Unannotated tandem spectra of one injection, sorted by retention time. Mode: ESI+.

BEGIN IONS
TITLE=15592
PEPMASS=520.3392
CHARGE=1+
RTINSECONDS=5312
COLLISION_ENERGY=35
183.9955 165
502.3918 999
END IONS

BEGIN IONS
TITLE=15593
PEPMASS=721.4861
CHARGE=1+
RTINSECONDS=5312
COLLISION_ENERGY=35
335.0756 301
353.2839 501
365.3160 108
391.2720 712
409.3289 669
563.4244 321
564.2982 176
581.7187 108
607.5969 438
608.5005 412
621.5626 999
685.7285 130
702.8166 203
703.7678 145
END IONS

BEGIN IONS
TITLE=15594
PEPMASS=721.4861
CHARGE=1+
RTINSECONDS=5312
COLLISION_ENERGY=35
335.1772 608
353.4243 591
363.4323 171
391.4796 496
409.3694 999
410.2977 230
563.6463 230
564.7073 153
581.4982 144
607.3063 408
608.0972 132
621.5434 633
622.6658 215
703.6451 107
END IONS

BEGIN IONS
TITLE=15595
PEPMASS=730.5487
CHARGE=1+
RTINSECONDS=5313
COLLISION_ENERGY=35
357.3426 151
385.1008 178
423.4636 858
463.3946 712
499.7393 346
505.5405 607
521.5371 164
545.4378 999
561.9065 176
563.4352 679
645.5094 500
688.0040 390
695.3093 197
711.7486 292
END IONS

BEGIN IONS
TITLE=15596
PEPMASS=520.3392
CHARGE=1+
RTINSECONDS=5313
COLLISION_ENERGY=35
184.0798 158
184.9516 12
186.1424 24
461.0588 46
466.2731 47
503.3906 283
504.3625 999
505.0214 38
END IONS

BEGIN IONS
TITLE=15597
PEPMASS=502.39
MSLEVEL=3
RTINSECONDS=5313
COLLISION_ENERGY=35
163.0926 41
180.8528 33
443.3612 999
END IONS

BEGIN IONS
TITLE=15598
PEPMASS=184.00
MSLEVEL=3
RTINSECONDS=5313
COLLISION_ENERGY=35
59.8929 321
71.0566 121
86.0274 999
124.7266 182
178.9673 50
END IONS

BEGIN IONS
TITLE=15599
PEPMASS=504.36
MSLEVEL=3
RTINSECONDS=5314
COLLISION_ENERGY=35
162.8496 32
247.1612 47
250.4913 17
263.0717 17
265.3554 17
270.2559 119
279.1345 28
309.4971 24
319.1782 60
321.3716 88
417.1420 24
444.4736 267
445.3459 999
486.3328 48
END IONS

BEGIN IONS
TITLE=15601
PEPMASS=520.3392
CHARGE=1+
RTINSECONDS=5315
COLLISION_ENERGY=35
184.0536 248
185.0095 15
185.8190 11
258.1704 14
315.3414 10
477.7799 15
502.4981 355
503.5156 999
END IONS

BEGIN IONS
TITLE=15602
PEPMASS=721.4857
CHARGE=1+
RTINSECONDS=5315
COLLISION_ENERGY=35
335.3282 406
353.3080 692
391.2628 551
409.3813 999
410.1775 66
425.1329 55
495.1672 46
563.4034 273
595.3664 77
607.4674 525
621.4860 781
622.6182 91
637.3414 60
703.3156 157
END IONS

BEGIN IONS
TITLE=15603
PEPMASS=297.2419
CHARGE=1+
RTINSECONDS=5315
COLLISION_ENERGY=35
122.9483 35
138.9777 35
168.9384 27
183.0144 33
197.1112 113
199.2026 34
211.1226 27
213.2232 26
225.1539 104
239.1683 171
243.0695 38
251.1705 21
261.2592 35
279.1664 999
END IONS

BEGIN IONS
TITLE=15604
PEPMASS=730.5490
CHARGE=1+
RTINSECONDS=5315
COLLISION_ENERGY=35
269.0110 428
297.7164 649
369.2648 59
423.4364 374
439.2936 65
463.4144 999
505.5690 89
527.2292 99
545.5978 541
563.9750 186
645.9140 123
684.2663 187
695.2694 118
712.7375 306
END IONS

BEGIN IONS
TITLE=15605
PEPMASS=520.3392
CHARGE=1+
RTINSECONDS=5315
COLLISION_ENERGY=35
179.9059 13
184.1474 82
186.2416 84
417.2536 14
461.3509 21
462.5627 10
490.3257 18
503.4659 999
504.5191 699
END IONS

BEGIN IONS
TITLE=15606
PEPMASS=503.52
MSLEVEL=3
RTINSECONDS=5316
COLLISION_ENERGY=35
138.8988 12
163.1575 21
163.9424 21
175.1601 15
199.1973 15
235.2501 18
308.2353 27
443.3246 181
444.3724 999
485.5609 39
END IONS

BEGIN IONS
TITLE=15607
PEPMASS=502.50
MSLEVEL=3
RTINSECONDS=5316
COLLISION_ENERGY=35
149.0727 13
162.9816 28
166.1394 30
171.1616 12
174.6852 14
177.2259 12
240.1512 15
246.3192 13
263.4239 17
307.0998 19
319.2020 42
443.2824 999
444.3972 425
END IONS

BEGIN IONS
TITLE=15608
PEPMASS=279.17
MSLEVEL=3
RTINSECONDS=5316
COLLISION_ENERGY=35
109.0130 83
121.1280 87
123.0796 77
133.0392 70
147.1060 185
161.1415 187
168.9640 149
183.1146 146
203.1165 170
221.1763 414
235.1287 95
237.2080 198
243.2559 407
261.3042 999
END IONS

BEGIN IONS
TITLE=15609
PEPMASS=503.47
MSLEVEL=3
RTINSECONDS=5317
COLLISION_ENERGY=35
293.8334 250
443.3188 160
444.9329 999
END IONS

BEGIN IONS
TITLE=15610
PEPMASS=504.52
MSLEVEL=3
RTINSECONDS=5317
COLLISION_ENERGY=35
191.8857 40
193.1402 27
245.8547 21
264.1888 17
265.2100 30
308.3636 19
314.5368 26
321.4715 63
409.8099 19
444.2299 113
445.4167 999
458.5611 13
461.5135 65
474.7186 13
END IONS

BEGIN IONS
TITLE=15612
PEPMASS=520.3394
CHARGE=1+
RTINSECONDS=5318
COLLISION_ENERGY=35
183.9689 193
185.1248 33
502.4429 424
503.5282 999
END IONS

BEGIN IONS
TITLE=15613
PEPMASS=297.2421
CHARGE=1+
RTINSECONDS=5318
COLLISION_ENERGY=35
137.1077 35
139.1541 32
151.0616 25
152.9676 43
171.1580 25
183.1342 26
197.0963 43
199.2070 24
203.0731 18
225.0405 46
237.1943 41
239.2115 120
261.2698 47
279.2034 999
END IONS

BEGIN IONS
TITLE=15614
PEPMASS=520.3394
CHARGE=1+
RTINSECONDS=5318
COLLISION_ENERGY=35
184.0279 123
185.0799 74
186.0658 66
468.9435 23
487.7556 17
502.2671 36
503.4013 639
504.4501 999
END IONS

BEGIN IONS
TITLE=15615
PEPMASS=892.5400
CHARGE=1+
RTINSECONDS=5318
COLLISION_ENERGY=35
373.3598 62
416.9238 70
520.7302 24
611.4452 45
681.3089 28
721.4969 70
725.1983 35
735.8377 32
742.1255 33
754.4274 31
771.4923 25
831.1972 28
874.0038 47
875.3416 999
END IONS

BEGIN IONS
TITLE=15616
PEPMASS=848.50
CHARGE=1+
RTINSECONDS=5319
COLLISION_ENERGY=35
373.3030 96
521.6874 99
689.5302 242
690.6295 119
726.8326 108
727.5029 97
729.8011 147
730.5375 165
748.4434 182
811.4980 122
812.4846 179
829.3135 270
830.7015 999
831.3848 905
END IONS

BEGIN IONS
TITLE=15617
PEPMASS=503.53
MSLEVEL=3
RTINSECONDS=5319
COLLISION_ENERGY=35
190.9221 49
261.4115 21
290.5257 47
291.2051 25
308.1595 19
320.5417 16
443.6538 229
444.4209 999
485.1995 43
END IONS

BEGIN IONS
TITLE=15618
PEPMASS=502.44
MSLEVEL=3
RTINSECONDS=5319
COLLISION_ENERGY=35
155.2904 11
161.1886 40
162.8767 27
166.1694 18
175.2004 12
180.9098 55
184.1342 18
302.4013 29
307.2670 11
433.2094 10
443.3054 999
444.3954 584
END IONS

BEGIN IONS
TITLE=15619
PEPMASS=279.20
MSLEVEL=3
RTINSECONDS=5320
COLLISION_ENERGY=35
81.1263 146
109.1444 172
122.9593 128
125.0656 128
145.3114 309
161.3404 247
163.2365 123
183.1922 193
203.3001 431
209.1601 193
221.2499 460
237.0679 247
243.3643 183
261.2932 999
END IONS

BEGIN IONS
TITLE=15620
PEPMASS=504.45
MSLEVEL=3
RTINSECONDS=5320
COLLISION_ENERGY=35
149.1422 38
163.0312 76
166.1420 57
244.9756 39
404.2697 18
443.5005 57
444.4693 363
445.2969 999
486.6682 94
END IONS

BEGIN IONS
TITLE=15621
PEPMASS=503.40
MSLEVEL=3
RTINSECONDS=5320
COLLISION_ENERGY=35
166.0979 19
174.1539 41
191.2583 32
218.4640 52
235.0718 99
240.3748 115
254.6730 87
392.4828 33
404.1848 19
443.5452 172
444.3144 167
445.3158 999
456.0963 49
END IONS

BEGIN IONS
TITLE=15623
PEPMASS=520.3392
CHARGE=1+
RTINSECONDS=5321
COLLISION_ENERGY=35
184.0813 195
185.0954 58
502.4752 305
503.5272 999
END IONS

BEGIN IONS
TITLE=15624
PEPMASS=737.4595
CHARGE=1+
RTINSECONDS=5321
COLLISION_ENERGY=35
337.1305 848
351.1499 999
402.2258 368
465.7539 729
549.5557 403
565.4301 997
577.2507 105
597.8699 180
612.7537 956
693.9528 120
695.2731 649
END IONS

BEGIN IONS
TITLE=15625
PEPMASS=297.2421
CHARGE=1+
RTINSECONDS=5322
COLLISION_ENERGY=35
108.9283 29
135.0285 21
139.1091 39
153.0181 18
197.0076 61
199.1568 22
211.1271 38
213.2371 34
225.1594 63
237.1940 41
239.2633 102
251.1820 31
279.1383 999
287.8556 38
END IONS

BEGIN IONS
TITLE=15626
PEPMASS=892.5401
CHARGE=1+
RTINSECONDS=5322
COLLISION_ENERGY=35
309.2443 34
311.2961 45
356.6759 47
373.3271 51
415.1251 53
417.0297 39
520.4087 41
563.3946 28
647.4931 53
700.1293 34
771.1824 246
831.1119 28
832.5672 65
875.1991 999
END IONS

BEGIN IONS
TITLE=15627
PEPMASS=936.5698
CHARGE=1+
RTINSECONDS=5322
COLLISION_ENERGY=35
441.0385 45
484.9632 87
549.4083 79
578.0082 113
622.3332 203
702.6753 35
787.0202 97
815.2996 60
919.4980 999
END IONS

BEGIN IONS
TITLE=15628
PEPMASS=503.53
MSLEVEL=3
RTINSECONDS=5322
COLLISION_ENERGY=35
162.9735 95
217.4964 61
246.0649 35
289.5027 39
308.3440 36
443.4667 353
444.3975 999
END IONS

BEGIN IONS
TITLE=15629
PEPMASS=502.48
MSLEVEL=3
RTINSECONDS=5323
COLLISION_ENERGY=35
163.0053 28
263.2856 11
319.3944 25
443.2587 999
444.3134 219
END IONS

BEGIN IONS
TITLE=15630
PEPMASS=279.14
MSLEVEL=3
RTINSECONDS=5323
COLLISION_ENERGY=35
133.1737 208
147.1565 793
149.3265 264
155.0832 375
161.3349 190
177.1359 365
178.9494 170
183.0041 423
187.2608 265
203.2302 343
221.1812 999
237.4008 620
243.3203 376
261.5161 344
END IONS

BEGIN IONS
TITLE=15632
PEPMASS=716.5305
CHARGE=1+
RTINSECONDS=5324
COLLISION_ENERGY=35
359.4072 311
423.2913 582
471.8300 477
525.9402 160
583.7911 256
586.3044 364
603.5152 160
605.4010 262
617.4612 497
619.5525 999
673.5787 397
681.7879 129
699.5073 927
700.6766 652
END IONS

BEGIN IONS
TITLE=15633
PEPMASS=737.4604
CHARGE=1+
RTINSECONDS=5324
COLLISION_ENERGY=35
301.9799 272
367.2529 344
425.2758 268
531.1235 369
532.3027 742
563.4467 999
577.4904 234
611.7183 970
631.4036 310
632.5968 448
641.3830 439
651.0769 510
710.5729 694
719.7329 525
END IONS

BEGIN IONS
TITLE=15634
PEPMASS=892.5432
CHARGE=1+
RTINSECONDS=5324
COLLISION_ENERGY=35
276.2039 49
309.3238 33
372.9884 50
445.1300 90
463.1558 78
563.6784 48
593.4746 55
611.3871 76
680.4312 42
705.2189 66
725.0079 38
771.3514 103
874.7825 75
875.4103 999
END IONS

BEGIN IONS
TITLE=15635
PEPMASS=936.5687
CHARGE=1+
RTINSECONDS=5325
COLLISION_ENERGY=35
299.3333 75
441.1268 166
471.8207 57
483.5487 61
485.0696 90
491.1750 73
593.1713 200
639.2335 66
655.5616 405
774.7336 158
779.5470 89
815.6197 228
919.3013 999
931.2803 156
END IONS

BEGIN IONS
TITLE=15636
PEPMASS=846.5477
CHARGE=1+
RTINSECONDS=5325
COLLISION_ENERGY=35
595.7327 42
606.4913 104
646.4142 18
647.3613 38
688.2740 421
690.6974 11
706.5242 79
728.5488 474
745.5701 60
746.6566 87
792.6528 322
810.5218 356
828.4871 999
END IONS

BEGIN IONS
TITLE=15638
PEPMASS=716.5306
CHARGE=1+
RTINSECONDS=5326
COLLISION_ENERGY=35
282.9306 487
285.1528 418
307.3250 487
367.2324 533
423.2109 572
505.3554 406
527.6818 838
601.2359 335
619.3517 648
656.0157 632
671.1058 756
681.3126 817
699.5587 503
700.4868 999
END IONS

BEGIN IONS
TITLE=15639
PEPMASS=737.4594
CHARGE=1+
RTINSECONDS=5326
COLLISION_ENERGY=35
368.9808 95
384.9501 999
487.5280 407
580.2647 109
581.0894 136
593.2299 321
682.5473 125
684.9990 426
691.3079 199
705.4465 78
709.6909 200
719.4656 330
735.6710 340
END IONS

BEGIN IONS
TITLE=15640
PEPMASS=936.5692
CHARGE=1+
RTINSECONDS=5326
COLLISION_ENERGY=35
313.0247 87
352.8059 124
373.2867 274
418.7659 116
445.1857 169
484.8885 221
612.7310 90
762.9044 143
774.5734 140
815.1677 175
831.4266 94
901.4691 104
918.9635 892
919.6337 999
END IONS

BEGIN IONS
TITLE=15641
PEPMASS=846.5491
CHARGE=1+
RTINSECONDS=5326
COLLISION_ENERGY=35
551.3831 41
647.2015 74
688.5018 741
706.6172 68
710.4570 54
728.4888 485
735.6727 30
746.4771 161
785.6422 34
792.3987 229
810.5695 552
812.5244 29
827.7984 204
828.6340 999
END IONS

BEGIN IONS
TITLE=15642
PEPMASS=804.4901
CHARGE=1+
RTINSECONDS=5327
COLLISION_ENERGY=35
353.3412 39
373.4527 49
517.4904 26
567.7620 41
578.9370 35
593.1152 87
611.2197 57
672.4183 79
683.3888 82
724.6987 34
742.7156 32
761.3414 30
785.6968 97
787.3132 999
END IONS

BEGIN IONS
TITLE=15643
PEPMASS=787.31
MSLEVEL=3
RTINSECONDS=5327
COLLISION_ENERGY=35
206.6212 274
215.1191 290
322.8671 373
327.0861 210
339.1534 255
401.0368 879
445.1713 465
529.7454 455
531.2820 245
595.0497 420
645.3712 553
683.5207 360
699.4863 999
768.5515 134
END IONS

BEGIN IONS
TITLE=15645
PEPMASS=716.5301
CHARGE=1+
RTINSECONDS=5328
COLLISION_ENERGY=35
317.2799 111
423.4215 711
467.9973 117
492.9147 170
505.5275 179
508.0138 225
545.3878 331
592.0733 109
658.2112 180
662.0563 159
686.1242 110
699.4245 999
700.5129 257
709.0052 121
END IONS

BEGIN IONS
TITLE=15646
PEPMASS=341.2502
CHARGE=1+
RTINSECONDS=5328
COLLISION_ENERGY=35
121.1148 10
135.0665 32
143.0810 28
172.8993 21
183.1416 10
187.2077 11
245.2798 24
247.0624 22
259.2943 13
277.1523 10
305.3115 29
313.2535 22
323.3578 999
END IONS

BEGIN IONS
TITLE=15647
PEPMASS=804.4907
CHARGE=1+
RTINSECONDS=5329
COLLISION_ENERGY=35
336.4001 25
353.1308 30
373.0091 32
387.3886 32
403.2219 28
491.1511 22
505.1777 39
512.2393 28
642.6335 26
644.2835 29
645.7614 26
683.2215 114
786.5489 307
787.3312 999
END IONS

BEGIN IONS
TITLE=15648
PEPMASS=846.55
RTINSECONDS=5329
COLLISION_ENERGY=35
373.1574 101
510.3811 82
535.6720 89
568.0115 276
586.4534 67
646.7217 186
687.9121 67
688.5468 999
706.8576 80
728.4274 507
792.9878 86
810.5087 679
828.0947 159
828.6976 549
END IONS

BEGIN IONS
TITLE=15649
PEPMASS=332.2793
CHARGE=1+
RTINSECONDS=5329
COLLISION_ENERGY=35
151.0181 77
220.1254 85
221.0387 200
236.7571 89
243.9199 77
255.0239 116
283.0773 203
286.1786 65
287.2425 90
291.2402 136
297.2985 72
301.0292 65
314.1165 999
315.0827 699
END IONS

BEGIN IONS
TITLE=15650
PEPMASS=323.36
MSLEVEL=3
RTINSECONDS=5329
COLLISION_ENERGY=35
121.0142 51
148.8190 56
169.0016 118
183.1189 448
197.0415 285
225.2339 48
239.0446 83
245.4100 201
247.2356 109
265.1933 85
277.3069 63
281.4528 66
287.4511 115
305.2839 999
END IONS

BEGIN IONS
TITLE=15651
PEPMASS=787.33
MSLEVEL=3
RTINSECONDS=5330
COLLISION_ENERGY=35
225.3918 94
265.1156 281
290.8624 293
375.1124 192
401.2366 168
419.3801 204
463.3529 180
533.0718 83
595.5888 120
637.0444 83
645.6223 999
660.1342 374
683.5082 832
END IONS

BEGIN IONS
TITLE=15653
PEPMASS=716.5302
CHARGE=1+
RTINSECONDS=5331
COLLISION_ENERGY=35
365.1979 233
367.1752 124
404.7144 124
520.5032 147
545.6766 372
562.5414 105
570.4183 158
581.3778 155
611.2261 119
657.3513 443
663.7970 309
670.7980 135
698.8633 999
699.6403 356
END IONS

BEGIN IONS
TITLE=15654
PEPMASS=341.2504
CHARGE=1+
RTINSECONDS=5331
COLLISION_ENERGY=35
143.0688 11
163.0751 12
169.1166 10
187.1564 11
201.2304 14
205.1638 11
245.3094 38
247.1734 25
295.2196 30
299.3008 20
305.0945 55
323.3040 999
END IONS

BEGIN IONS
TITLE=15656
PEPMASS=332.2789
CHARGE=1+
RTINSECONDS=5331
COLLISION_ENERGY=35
106.8559 466
127.0115 206
211.0178 272
237.1653 281
247.0626 327
279.2942 999
283.9046 225
311.6993 504
314.3120 844
314.9703 259
END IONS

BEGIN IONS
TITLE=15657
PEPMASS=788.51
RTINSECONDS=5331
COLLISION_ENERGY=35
269.1639 70
611.5603 189
612.2640 85
629.8937 444
630.7203 78
652.3771 590
670.4182 189
691.4194 82
696.8515 66
702.3914 42
752.3716 822
752.9738 271
766.4728 95
770.5008 999
END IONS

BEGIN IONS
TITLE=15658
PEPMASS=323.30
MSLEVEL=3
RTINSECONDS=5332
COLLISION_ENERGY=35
131.1803 249
155.0949 161
165.1222 109
169.3179 317
175.1353 97
182.9298 547
185.0605 210
197.0744 102
200.9148 165
225.1202 149
247.5579 122
295.3239 725
303.3604 78
305.3766 999
END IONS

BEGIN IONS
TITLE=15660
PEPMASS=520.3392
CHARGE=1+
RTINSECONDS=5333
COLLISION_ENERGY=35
184.0669 136
502.4846 999
END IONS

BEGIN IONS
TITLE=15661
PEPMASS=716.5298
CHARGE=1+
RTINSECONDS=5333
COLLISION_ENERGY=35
221.0812 161
317.3048 147
423.1256 144
486.5435 449
545.4455 167
559.5642 816
567.0398 999
605.0623 200
689.5270 327
698.7695 167
699.4776 550
END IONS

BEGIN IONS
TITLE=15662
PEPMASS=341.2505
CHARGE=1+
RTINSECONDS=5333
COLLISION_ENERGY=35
135.0813 15
210.7953 16
305.2225 44
323.3060 999
END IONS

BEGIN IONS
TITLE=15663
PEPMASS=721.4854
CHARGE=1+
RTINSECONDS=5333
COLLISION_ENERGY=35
335.3026 309
353.3362 430
354.2624 79
391.3806 458
409.3884 487
410.4328 250
482.4924 75
522.4744 228
607.5471 660
608.5034 137
621.4536 999
622.5456 446
638.6849 83
703.6652 249
END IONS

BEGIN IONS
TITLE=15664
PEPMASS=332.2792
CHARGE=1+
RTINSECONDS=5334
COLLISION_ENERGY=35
120.8874 150
154.8989 171
181.1358 212
209.1069 352
217.2389 151
223.1734 137
237.0164 369
241.0084 383
261.1111 424
279.1561 999
288.2256 223
297.0858 467
314.3879 714
315.3479 408
END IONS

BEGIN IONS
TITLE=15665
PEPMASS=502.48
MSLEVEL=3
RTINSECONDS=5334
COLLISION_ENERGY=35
162.7920 46
181.2249 11
307.3345 15
319.2487 20
443.3326 999
END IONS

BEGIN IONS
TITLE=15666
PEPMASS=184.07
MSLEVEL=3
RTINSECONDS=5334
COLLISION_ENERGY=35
59.9644 189
85.9254 999
104.1867 103
124.9505 362
166.2757 215
END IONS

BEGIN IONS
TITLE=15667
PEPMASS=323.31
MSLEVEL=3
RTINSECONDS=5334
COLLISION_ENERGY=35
133.2502 79
151.0634 72
154.9092 88
169.0513 365
171.0185 81
183.0439 925
197.2015 351
245.4183 181
247.2621 247
251.5698 92
281.2020 80
287.2935 177
295.2730 94
305.3494 999
END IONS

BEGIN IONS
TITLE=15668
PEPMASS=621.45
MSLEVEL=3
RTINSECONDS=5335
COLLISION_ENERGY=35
309.3100 189
409.8106 720
463.4967 895
555.9482 281
603.5696 764
611.2271 999
END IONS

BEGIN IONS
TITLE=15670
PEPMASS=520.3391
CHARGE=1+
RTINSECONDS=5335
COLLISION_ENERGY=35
183.9937 172
502.3959 999
END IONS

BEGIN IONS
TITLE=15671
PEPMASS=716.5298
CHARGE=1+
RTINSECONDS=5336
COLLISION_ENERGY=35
291.2047 141
335.3795 279
365.0930 175
487.2425 425
544.6911 117
589.6196 216
611.8664 450
617.3006 337
698.9846 999
699.7009 151
END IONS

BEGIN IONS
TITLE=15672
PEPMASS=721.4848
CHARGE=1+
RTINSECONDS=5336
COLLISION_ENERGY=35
335.3413 122
353.3365 223
391.3817 209
409.3608 280
505.0759 23
521.6691 24
563.5501 68
581.4783 48
607.5934 540
608.6378 42
621.4846 999
622.4827 164
637.4110 57
703.5923 69
END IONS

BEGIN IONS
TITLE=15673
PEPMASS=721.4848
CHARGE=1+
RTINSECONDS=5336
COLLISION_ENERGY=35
335.3924 142
353.3723 452
391.3337 195
392.3796 91
409.3039 488
410.3497 90
563.5487 98
564.4199 140
607.4829 653
608.5143 260
621.4794 999
622.5347 384
623.6793 77
637.3497 82
END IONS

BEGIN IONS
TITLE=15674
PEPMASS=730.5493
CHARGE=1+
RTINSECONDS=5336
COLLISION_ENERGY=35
200.8221 85
405.4899 95
423.4789 348
445.4085 262
463.5059 98
505.4711 65
527.0640 62
529.3575 89
545.5056 999
563.3787 94
645.5657 362
663.5652 84
712.6859 185
713.6313 145
END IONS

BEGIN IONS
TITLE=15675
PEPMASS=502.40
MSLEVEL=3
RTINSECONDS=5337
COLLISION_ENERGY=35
180.9542 12
191.3528 12
263.2189 15
443.4052 999
END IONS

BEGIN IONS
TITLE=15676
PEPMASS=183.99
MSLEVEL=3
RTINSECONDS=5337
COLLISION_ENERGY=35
60.0474 201
85.9225 999
124.8408 420
166.3130 94
END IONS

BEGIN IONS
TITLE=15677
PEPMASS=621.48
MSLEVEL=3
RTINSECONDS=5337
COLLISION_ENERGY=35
224.6487 164
234.9638 334
291.3226 390
344.6609 197
353.3438 999
366.1347 233
409.4770 441
453.9001 123
507.4960 884
521.3222 601
603.5206 252
END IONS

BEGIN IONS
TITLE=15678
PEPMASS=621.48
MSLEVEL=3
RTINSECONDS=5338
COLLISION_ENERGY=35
291.3007 75
327.4002 327
353.3319 617
409.2910 844
463.5174 953
521.5046 999
522.4913 175
603.7424 371
604.8046 129
END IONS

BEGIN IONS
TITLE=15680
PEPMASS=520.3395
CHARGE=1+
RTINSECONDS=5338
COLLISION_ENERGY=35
184.0101 164
502.4380 999
END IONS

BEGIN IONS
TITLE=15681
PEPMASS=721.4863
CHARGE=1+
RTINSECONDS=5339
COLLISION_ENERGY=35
335.3647 167
353.3762 188
391.2971 108
409.3929 368
463.4815 37
563.5688 163
607.4644 504
608.5764 109
621.5130 999
622.5052 155
637.6171 60
702.3380 36
703.5790 46
704.7073 45
END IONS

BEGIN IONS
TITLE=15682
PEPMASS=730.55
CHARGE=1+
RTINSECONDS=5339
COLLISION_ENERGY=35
351.3632 140
423.2342 437
445.2262 246
463.3663 530
505.5075 133
521.0999 85
527.5035 110
545.4734 999
563.4935 331
627.3417 176
645.5956 92
663.5856 207
684.7183 91
712.4440 151
END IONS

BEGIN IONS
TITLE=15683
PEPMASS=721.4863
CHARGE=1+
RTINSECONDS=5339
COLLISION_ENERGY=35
335.1976 154
353.3096 303
391.3757 153
409.3771 304
563.5922 162
564.5005 57
607.4442 576
608.6088 143
609.6939 43
621.4722 999
622.4775 289
637.5706 48
703.1722 44
704.6413 44
END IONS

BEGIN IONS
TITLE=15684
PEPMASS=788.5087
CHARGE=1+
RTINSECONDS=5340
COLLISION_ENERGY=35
461.0992 35
485.7172 27
492.3052 38
539.3439 32
611.3726 76
630.4781 204
646.8157 55
652.5885 221
654.1136 37
670.4799 63
734.3877 119
752.1552 193
770.3835 999
771.0927 33
END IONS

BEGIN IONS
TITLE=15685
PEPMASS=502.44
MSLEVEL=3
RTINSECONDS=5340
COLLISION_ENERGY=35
169.5032 14
181.0521 23
203.1914 28
245.1139 13
263.4688 16
443.2540 999
443.9492 17
END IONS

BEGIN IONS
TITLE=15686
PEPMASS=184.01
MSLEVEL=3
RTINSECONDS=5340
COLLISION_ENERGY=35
52.5094 49
85.9983 999
104.1613 25
124.9353 141
128.4382 263
END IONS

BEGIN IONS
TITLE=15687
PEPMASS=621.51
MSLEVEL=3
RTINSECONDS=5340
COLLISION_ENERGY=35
235.3938 48
335.4608 104
353.2432 999
409.3801 430
437.0734 68
457.5975 46
463.4467 399
507.5432 106
521.4962 998
603.5329 98
END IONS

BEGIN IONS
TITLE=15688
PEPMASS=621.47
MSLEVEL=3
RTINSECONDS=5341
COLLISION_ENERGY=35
206.0496 498
235.1453 146
353.2296 461
409.3581 999
463.3476 284
464.2071 100
507.5569 353
508.6528 259
521.3346 619
603.2534 309
604.5194 101
END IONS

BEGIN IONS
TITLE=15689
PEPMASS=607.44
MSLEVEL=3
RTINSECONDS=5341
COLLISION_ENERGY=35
335.2557 198
353.3859 999
409.3144 216
449.3271 198
507.2485 339
END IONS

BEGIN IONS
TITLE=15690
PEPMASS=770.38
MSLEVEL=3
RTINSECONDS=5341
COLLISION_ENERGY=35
629.5419 999
723.7086 413
752.4992 186
END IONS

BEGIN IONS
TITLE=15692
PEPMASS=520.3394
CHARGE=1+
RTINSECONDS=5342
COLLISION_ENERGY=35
184.0182 204
185.0948 27
502.4595 999
503.5007 607
END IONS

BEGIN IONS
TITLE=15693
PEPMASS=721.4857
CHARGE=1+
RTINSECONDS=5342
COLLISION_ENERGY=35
291.2948 28
335.3804 81
352.8693 36
391.4313 72
409.3538 270
463.5679 27
563.2788 90
581.4009 31
607.6333 346
609.5345 38
621.4686 999
622.7054 113
656.7665 51
703.7084 65
END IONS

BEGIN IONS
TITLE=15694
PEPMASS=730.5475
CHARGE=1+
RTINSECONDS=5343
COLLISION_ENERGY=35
423.3257 334
427.7673 58
445.4129 211
463.4302 427
505.3234 62
517.4293 64
527.6230 108
545.4260 999
563.3364 295
627.5951 109
645.4915 193
663.5799 59
695.3503 98
712.9282 102
END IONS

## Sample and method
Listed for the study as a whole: food metagenome, blank sample
Mass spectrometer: LTQ-FT (Thermo Fisher Scientific)
This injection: organism: food metagenome; food: Tofu
Data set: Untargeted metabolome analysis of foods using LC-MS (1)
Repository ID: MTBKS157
